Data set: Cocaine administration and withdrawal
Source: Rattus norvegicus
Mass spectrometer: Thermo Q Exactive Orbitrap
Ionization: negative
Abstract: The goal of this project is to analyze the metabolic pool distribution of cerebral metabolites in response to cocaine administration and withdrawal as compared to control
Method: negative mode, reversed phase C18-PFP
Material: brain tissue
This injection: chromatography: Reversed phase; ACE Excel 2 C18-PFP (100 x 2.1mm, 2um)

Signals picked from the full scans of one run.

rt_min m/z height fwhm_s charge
5.25 259.0 9.8e4 2 -
5.25 591.4 6.1e4 2 1
5.25 427.4 5.9e4 2 -
5.25 810.4 3.9e4 4 -
5.26 233.2 4.5e4 2 -
5.26 835.4 4.3e4 7 -
5.27 275.2 2.7e6 1 1
5.27 399.0 1.7e5 2 1
5.27 821.7 6.0e4 4 -
5.27 263.3 4.7e4 2 -
5.28 311.2 4.8e5 2 1
5.28 886.5 5.9e4 8 -
5.28 251.2 4.4e6 2 1
5.28 239.2 1.0e6 2 1
5.29 617.3 5.3e5 1 1
5.29 861.2 4.6e4 4 1
5.30 254.4 2.5e6 1 1
5.30 593.4 5.6e5 1 1
5.30 518.3 5.8e4 2 1
5.30 875.3 9.3e4 12 -
5.30 645.7 4.4e4 5 -
5.31 227.2 1.0e7 2 1
5.31 273.0 7.5e4 2 -
5.31 494.4 6.9e4 2 -
5.31 860.4 5.5e4 12 -
5.31 301.2 2.3e7 2 1
5.31 578.1 3.3e5 1 -
5.31 603.8 3.1e5 2 1
5.31 569.4 2.8e5 2 1
5.31 504.9 1.6e5 2 -
5.31 322.3 8.3e4 2 -
5.31 660.4 8.2e4 2 -
5.31 632.8 7.7e4 4 1
5.31 347.3 5.0e4 2 -
5.32 277.2 1.8e7 2 1
5.32 578.9 5.4e5 1 -
5.32 322.9 2.3e5 2 -
5.32 556.0 1.5e5 2 -
5.32 346.5 1.0e5 2 -
5.32 877.3 6.1e4 3 1
5.32 939.6 4.5e4 3 -
5.33 265.3 2.3e5 2 1
5.33 531.2 1.5e5 2 -
5.33 529.8 1.1e5 2 -
5.33 833.7 6.8e4 6 -
5.33 876.3 6.4e4 8 -
5.33 481.0 4.8e4 1 -
5.33 365.4 4.4e4 3 -
5.33 871.4 3.9e4 4 -
5.34 325.3 6.0e5 2 1
5.34 873.3 2.3e5 8 -
5.34 531.9 1.9e5 2 1
5.34 324.4 1.9e5 2 -
5.34 585.0 1.6e5 2 1
5.34 887.1 1.4e5 4 -
5.34 823.2 7.6e4 7 -
5.34 759.8 7.6e4 3 -
5.34 661.3 6.0e4 2 -
5.34 832.0 5.3e4 2 -
5.34 289.3 5.0e4 2 -
5.34 366.8 4.9e4 2 -
5.34 849.3 4.7e4 8 -
5.34 253.2 7.5e7 2 1
5.34 506.9 8.5e6 2 1
5.34 506.0 1.4e6 2 -
5.34 298.9 9.4e5 2 1
5.34 293.3 7.0e4 2 -
5.34 900.2 6.7e4 3 -
5.34 351.1 5.6e4 3 -
5.34 497.4 4.5e4 3 -
5.34 943.1 4.0e4 3 -
5.35 619.3 8.9e5 2 1
5.35 494.9 3.5e5 2 1
5.35 520.2 1.5e5 2 -
5.35 648.7 8.2e4 8 -
5.35 900.5 5.1e4 3 1
5.35 286.9 4.9e4 1 -
5.36 241.3 3.5e6 3 1
5.36 595.3 2.1e6 1 1
5.36 315.2 7.6e4 2 1
5.36 857.6 5.2e4 1 -
5.36 889.1 4.9e4 2 -
5.36 556.4 4.8e4 4 -
5.37 327.2 2.2e6 2 1
5.37 822.1 1.3e5 9 -
5.37 630.9 9.7e4 2 -
5.37 872.3 8.8e4 2 -
5.37 875.6 6.2e4 4 -
5.37 606.8 9.3e5 2 1
5.37 481.3 8.1e5 2 1
5.37 521.0 1.3e5 3 -
5.37 635.0 9.2e4 2 1
5.37 926.5 8.7e4 2 -
5.37 848.3 6.5e4 4 -
5.37 350.1 5.5e4 2 -
5.37 400.9 4.0e4 2 -
5.37 377.0 4.0e4 3 -
5.38 279.3 6.1e7 2 1
5.38 303.2 2.2e7 2 1
5.38 558.9 5.6e6 2 1
5.38 582.7 2.8e6 2 1
5.38 558.0 7.9e5 2 -
5.38 324.9 7.0e5 2 1
5.38 339.3 3.7e5 2 1
5.38 581.5 3.0e5 2 -
5.38 349.1 1.2e5 2 -
5.38 876.6 6.0e4 2 -
5.38 810.7 5.0e4 3 -
5.38 725.2 4.8e4 2 -
5.38 387.1 4.3e4 2 -
5.38 429.4 4.0e4 3 -
5.38 891.4 3.9e4 3 -
5.38 348.3 3.9e4 4 -
5.39 638.5 1.0e5 2 1
5.40 291.3 1.1e5 2 1
5.40 621.4 9.3e4 3 -
5.40 888.2 7.4e4 12 -
5.40 313.2 6.9e4 2 -
5.40 546.2 5.3e4 3 -
5.40 267.3 4.7e6 1 1
5.40 608.9 2.4e5 1 1
5.40 546.9 2.2e5 1 1
5.40 632.6 7.8e4 2 -
5.40 890.2 5.3e4 4 -
5.40 375.8 4.9e4 2 -
5.40 571.5 4.0e4 2 -
5.41 329.3 1.3e7 1 1
5.41 647.7 2.1e5 5 -
5.41 808.3 1.8e5 3 -
5.41 221.2 9.0e4 2 -
5.41 661.3 4.1e4 2 -
5.41 381.2 4.0e4 3 -
5.41 351.2 1.8e5 3 1
5.41 887.0 1.5e5 2 -
5.41 658.6 1.3e5 2 -
5.41 645.9 9.4e4 5 -
5.41 861.2 6.0e4 3 1
5.41 832.5 5.9e4 7 -
5.42 584.6 1.6e5 2 -
5.42 286.5 1.1e5 2 1
5.42 445.4 9.5e4 5 -
5.43 305.3 8.1e6 2 1
5.43 522.3 5.3e5 2 1
5.43 834.2 1.5e5 8 1
5.43 534.7 7.7e4 4 -
5.43 227.1 6.0e4 3 -
5.43 544.4 5.1e4 3 -
5.43 347.3 4.6e4 5 -
5.43 517.5 4.4e4 4 1
5.43 388.7 4.2e4 3 -
5.43 668.4 3.9e4 2 -
5.43 255.2 7.6e7 2 1
5.43 511.0 1.2e7 2 1
5.43 510.3 1.7e6 2 -
5.43 560.8 9.7e5 2 -
5.43 300.9 8.6e5 2 1
5.43 509.4 3.0e5 2 -
5.43 597.3 1.4e5 2 -
5.43 353.2 8.0e4 3 1
5.43 810.6 6.1e4 2 -
5.43 900.8 4.8e4 4 -
5.44 701.3 1.1e5 2 1
5.44 367.7 9.3e4 2 -
5.44 533.6 6.7e4 2 -
5.45 473.3 2.3e6 2 1
5.45 293.3 1.3e5 1 1
5.45 888.4 6.8e4 5 -
5.45 538.1 1.2e5 2 -
5.46 498.3 2.8e5 2 1
5.46 267.4 2.6e5 2 1
5.46 539.0 7.8e4 3 -
5.46 365.1 7.8e4 2 -
5.46 664.0 6.4e4 5 -
5.46 403.4 5.8e4 3 -
5.46 318.0 5.8e4 3 -
5.47 281.2 1.0e8 2 1
5.47 562.9 1.5e7 2 1
5.47 326.9 1.2e6 2 1
5.47 928.4 8.4e4 3 -
5.47 833.4 7.0e4 2 -
5.47 378.9 6.3e4 2 -
5.47 446.4 5.3e4 4 -
5.47 628.2 4.4e4 2 -
5.47 562.0 1.5e6 2 -
5.47 561.5 5.1e5 3 -
5.47 359.3 1.2e5 2 -
5.47 613.2 1.0e5 2 -
5.47 585.6 1.0e5 2 -
5.47 889.2 8.7e4 7 -
5.47 857.5 8.2e4 4 -
5.47 551.4 8.0e4 2 -
5.47 824.4 7.8e4 2 1
5.47 185.1 7.4e4 3 -
5.47 878.4 6.0e4 2 -
5.47 927.6 5.1e4 3 -
5.47 459.3 4.6e4 3 -
5.47 904.7 4.1e4 4 -
5.48 640.4 3.0e5 3 1
5.48 848.3 9.0e4 8 -
5.48 903.3 4.2e4 7 -
5.49 269.3 4.0e6 4 1
5.49 331.3 2.9e6 2 1
5.49 248.3 2.6e5 1 1
5.49 550.9 2.2e5 2 -
5.49 858.3 1.2e5 8 -
5.49 552.2 4.8e4 2 -
5.49 550.1 4.0e4 3 -
5.49 900.2 7.0e4 6 1
5.49 315.0 6.0e4 3 -
5.50 302.5 9.5e4 2 1
5.50 809.4 9.4e4 8 -
5.50 877.3 6.8e4 5 -
5.50 884.3 4.1e4 13 -
5.50 205.2 9.3e5 2 1
5.50 862.2 5.6e4 5 -
5.50 861.2 5.1e4 3 -
5.50 894.9 4.5e4 6 -
5.51 450.3 2.0e5 2 1
5.51 319.4 6.0e4 2 1
5.52 307.3 1.0e6 2 1
5.52 645.8 1.7e5 20 -
5.52 476.3 1.1e5 2 1
5.53 832.5 8.0e4 5 -
5.53 859.4 7.8e4 27 -
5.54 872.4 1.2e5 4 -
5.54 847.4 1.0e5 7 -
5.54 357.3 9.4e4 2 1
5.54 888.2 1.0e5 7 -
5.54 861.5 6.3e4 4 -
5.55 295.3 5.9e5 2 1
5.55 500.4 1.6e5 2 1
5.55 863.4 4.1e4 9 -
5.55 850.1 4.0e4 4 -
5.56 644.7 1.6e5 30 -
5.56 822.3 5.0e4 2 1
5.57 476.3 5.2e5 2 1
5.57 857.8 6.1e4 1 -
5.57 334.4 4.2e4 2 -
5.58 318.6 2.8e7 2 1
5.58 317.6 7.5e6 2 -
5.58 636.3 7.9e5 1 -
5.58 638.5 5.2e5 2 1
5.58 364.2 4.6e5 2 1
5.58 363.1 1.1e5 4 -
5.58 634.9 1.1e5 2 -
5.58 759.5 8.0e4 4 -
5.58 664.7 6.5e4 10 1
5.58 965.8 5.9e4 2 1
5.58 316.7 9.3e5 2 -
5.58 346.4 8.1e4 42 -
5.58 649.7 5.0e4 3 1
5.58 859.9 3.9e4 3 -
5.59 615.9 8.4e4 1 1
5.60 602.2 3.0e5 2 1
5.60 559.5 7.9e4 21 1
5.60 283.3 3.0e7 2 1
5.60 567.0 1.5e6 2 1
5.60 930.4 9.1e4 2 1
5.60 330.0 8.2e4 2 -
5.60 635.5 6.1e4 2 -
5.60 564.9 4.6e4 3 -
5.60 621.7 4.3e4 29 -
5.60 579.2 4.1e4 2 -
5.60 807.7 4.1e4 6 -
5.60 928.2 4.1e4 3 -
5.60 878.3 3.9e4 4 -
5.61 916.1 4.4e4 5 -
5.61 760.6 3.9e4 4 -
5.62 886.7 1.2e5 3 -
5.62 857.6 7.5e4 4 -
5.62 592.0 4.3e4 2 1
5.64 847.5 8.5e4 7 -
5.64 309.4 8.7e5 2 1
5.64 359.4 4.5e4 6 -
5.65 363.2 5.1e4 2 -
5.66 478.4 1.5e5 2 1
5.66 392.6 3.9e4 4 1
5.67 568.1 6.7e4 2 -
5.67 554.2 5.1e4 2 1
5.67 831.8 7.2e4 5 -
5.67 452.4 5.9e4 2 1
5.68 297.4 1.1e5 2 1
5.68 848.2 1.0e5 38 -
5.70 847.3 1.0e5 20 -
5.71 887.2 1.7e5 26 -
5.71 823.4 4.1e4 3 -
5.72 345.3 2.4e5 46 -
5.72 299.3 5.3e4 3 1
5.72 895.0 4.4e4 29 -
5.72 561.6 4.0e4 3 -
5.72 478.3 8.5e5 2 1
5.72 957.0 4.7e4 2 -
5.73 297.3 1.6e5 2 1
5.73 604.1 4.7e4 3 1
5.73 695.5 4.0e4 2 1
5.76 594.0 1.2e5 2 1
5.77 389.2 2.5e5 2 1
5.77 580.1 1.2e5 2 1
5.77 459.4 4.2e4 8 1
5.77 873.3 3.3e5 47 -
5.77 301.3 7.9e4 2 1
5.77 406.9 4.4e4 2 1
5.78 872.1 5.8e4 6 -
5.81 832.0 9.4e4 7 -
5.82 277.3 2.3e5 2 1
5.82 365.2 1.0e5 2 1
5.82 833.0 9.2e4 4 -
5.82 259.2 7.1e4 2 1
5.82 394.9 6.1e4 3 -
5.82 350.8 6.3e4 3 1
5.85 401.0 4.0e4 3 -
5.86 299.3 4.9e4 3 -
5.86 356.9 4.4e4 3 -
5.87 311.4 7.7e5 2 1
5.87 874.3 2.2e5 47 -
5.87 890.2 5.7e4 36 -
5.89 253.3 1.6e5 2 1
5.89 370.8 7.1e4 2 1
5.89 326.9 5.8e4 3 1
5.89 846.5 4.1e4 4 -
5.90 445.5 1.2e5 40 -
5.91 692.4 4.4e4 23 1
5.92 646.6 1.0e6 42 1
5.92 876.3 9.8e4 29 -
5.92 415.3 4.6e4 2 1
5.93 279.3 6.4e4 3 -
5.94 480.4 3.5e5 2 1
5.95 846.2 4.6e4 9 -
5.95 367.4 4.4e4 4 -
5.96 420.1 4.2e4 2 -
5.96 391.2 3.1e5 2 1
5.96 303.3 2.9e5 2 1
5.96 285.3 2.4e5 2 1
5.96 420.9 1.1e5 2 1
5.96 376.9 9.8e4 2 1
5.96 831.6 7.4e4 24 -
5.96 408.9 5.6e4 2 1
5.96 965.6 5.5e4 2 1
5.96 317.3 4.1e4 2 1
5.98 896.1 4.0e4 20 1
5.98 965.1 4.0e4 6 -
5.99 582.1 1.3e5 2 1
5.99 872.6 1.1e5 11 -
5.99 596.1 1.1e5 3 1
5.99 355.4 4.3e4 2 1
6.01 279.3 6.0e5 2 1
6.01 396.8 3.0e5 2 1
6.01 352.9 2.3e5 2 1
6.01 352.4 6.3e4 2 -
6.01 832.5 1.0e5 39 -
6.02 861.3 7.4e4 35 -
6.03 833.5 1.0e5 14 -
6.04 446.5 4.8e4 21 1
6.05 886.5 8.6e4 7 -
6.05 633.7 4.5e4 23 -
6.06 417.3 9.5e4 3 1
6.06 849.3 6.7e4 13 -
6.08 822.1 6.3e4 31 -
6.09 847.3 9.6e4 16 -
6.09 822.4 4.7e4 10 -
6.09 692.4 4.1e4 9 -
6.10 632.6 9.3e4 42 -
6.10 862.3 6.5e4 37 -
6.10 831.8 5.9e4 11 -
6.10 517.5 5.4e4 22 -
6.13 409.4 1.7e5 4 1
6.13 875.4 1.4e5 46 -
6.14 925.2 7.2e4 5 1
6.15 305.3 4.0e4 3 -
6.16 645.9 1.3e5 10 -
6.16 886.3 5.2e4 7 -
6.17 834.3 1.9e5 19 -
6.17 846.5 3.9e4 9 -
6.18 860.4 8.7e4 40 -
6.18 863.4 4.6e4 11 -
6.19 782.6 4.3e4 14 -
6.21 872.7 1.5e5 4 -
6.22 835.3 8.0e4 18 1
6.22 895.2 5.1e4 10 -
6.27 400.9 4.1e4 4 1
